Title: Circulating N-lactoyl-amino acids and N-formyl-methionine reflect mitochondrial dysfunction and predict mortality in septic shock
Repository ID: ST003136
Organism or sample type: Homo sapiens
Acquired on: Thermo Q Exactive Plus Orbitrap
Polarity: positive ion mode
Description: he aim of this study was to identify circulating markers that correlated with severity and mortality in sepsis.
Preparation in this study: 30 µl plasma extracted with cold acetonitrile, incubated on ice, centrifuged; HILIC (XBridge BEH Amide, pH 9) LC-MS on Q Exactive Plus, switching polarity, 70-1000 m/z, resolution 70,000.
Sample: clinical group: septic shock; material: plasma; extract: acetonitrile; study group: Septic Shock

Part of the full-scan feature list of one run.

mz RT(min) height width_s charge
339.035 6.73 5.2e5 9 -
102.052 6.73 3.0e5 9 -
376.063 6.73 2.7e5 6 -
140.002 6.73 1.9e5 6 -
85.076 6.73 1.7e5 12 -
72.081 6.73 1.6e5 10 -
307.114 6.75 8.7e5 5 -
429.023 6.75 4.4e5 5 -
83.060 6.75 3.7e5 40 -
507.055 6.75 3.1e5 6 -
113.071 6.75 1.8e5 10 -
78.768 6.77 3.0e5 20 -
937.207 6.77 2.2e5 12 -
74.096 6.79 3.0e5 19 -
337.124 6.79 1.9e5 5 -
975.153 6.79 1.6e5 9 -
276.119 6.79 1.6e5 15 -
372.101 6.79 1.3e5 3 -
155.070 6.79 7.5e4 7 -
122.081 6.81 3.7e5 7 -
124.037 6.81 1.7e5 15 -
420.162 6.81 7.7e4 5 -
75.055 6.83 2.7e5 7 -
229.118 6.83 1.9e5 13 -
315.013 6.83 1.1e5 7 -
959.188 6.83 8.9e4 9 -
236.090 6.83 5.9e4 6 -
315.142 6.85 1.3e5 15 -
152.071 6.85 8.7e4 14 -
355.113 6.85 8.3e4 6 -
192.050 6.85 6.9e4 31 -
523.072 6.85 6.4e4 9 -
407.214 6.87 2.1e5 9 -
315.148 6.87 1.7e5 8 -
323.181 6.87 1.4e5 5 -
315.271 6.87 1.2e5 20 -
127.050 6.87 1.1e5 9 -
263.124 6.87 6.2e4 12 -
275.094 6.87 4.6e4 19 -
282.058 6.89 1.0e6 9 1
451.167 6.89 9.5e5 5 -
473.149 6.89 8.6e5 6 1
451.203 6.89 6.3e5 9 1
629.153 6.89 2.7e5 15 1
124.087 6.89 2.1e5 124 -
315.115 6.89 1.8e5 9 -
351.013 6.89 1.8e5 19 -
157.061 6.89 1.3e5 80 -
226.106 6.89 1.0e5 8 -
171.076 6.89 8.3e4 27 -
351.213 6.89 6.6e4 5 -
161.038 6.89 6.6e4 7 -
310.131 6.89 6.1e4 23 -
317.056 6.91 3.5e5 87 -
375.008 6.91 2.8e5 23 -
114.066 6.91 2.8e5 82 -
100.112 6.91 2.1e5 8 -
314.891 6.91 2.0e5 14 -
115.050 6.91 1.4e5 496 -
302.020 6.91 1.2e5 24 -
408.180 6.91 1.1e5 15 -
689.081 6.91 9.7e4 13 -
132.077 6.91 8.4e4 52 -
364.141 6.91 8.3e4 21 -
263.088 6.91 8.2e4 11 -
266.106 6.91 7.3e4 25 -
315.034 6.91 5.8e4 11 -
188.176 6.91 5.2e4 53 -
343.192 6.92 9.0e5 6 -
129.102 6.92 8.9e5 5 1
122.081 6.92 6.7e5 7 -
394.145 6.92 5.9e5 6 -
114.091 6.92 5.3e5 8 -
416.127 6.92 2.7e5 5 -
315.110 6.92 2.4e5 18 -
437.187 6.92 1.6e5 7 -
315.263 6.92 1.3e5 12 -
396.990 6.92 8.3e4 20 -
192.106 6.92 7.3e4 54 -
370.999 6.92 6.7e4 30 -
387.151 6.92 6.5e4 6 -
390.982 6.92 5.9e4 24 -
219.098 6.92 5.4e4 14 -
315.095 6.94 8.7e5 20 -
88.076 6.94 4.7e5 14 -
419.177 6.94 3.0e5 13 1
149.023 6.94 2.1e5 102 -
344.014 6.94 1.9e5 25 -
667.100 6.94 1.7e5 18 1
451.005 6.94 1.3e5 24 -
159.113 6.94 9.8e4 23 -
276.196 6.94 8.7e4 280 -
249.072 6.94 7.9e4 7 -
660.081 6.94 6.2e4 17 -
698.029 6.94 5.8e4 19 -
337.061 6.96 7.6e5 29 1
295.150 6.96 4.9e5 8 1
75.055 6.96 3.8e5 8 -
347.017 6.96 3.7e5 29 -
301.170 6.96 3.4e5 7 -
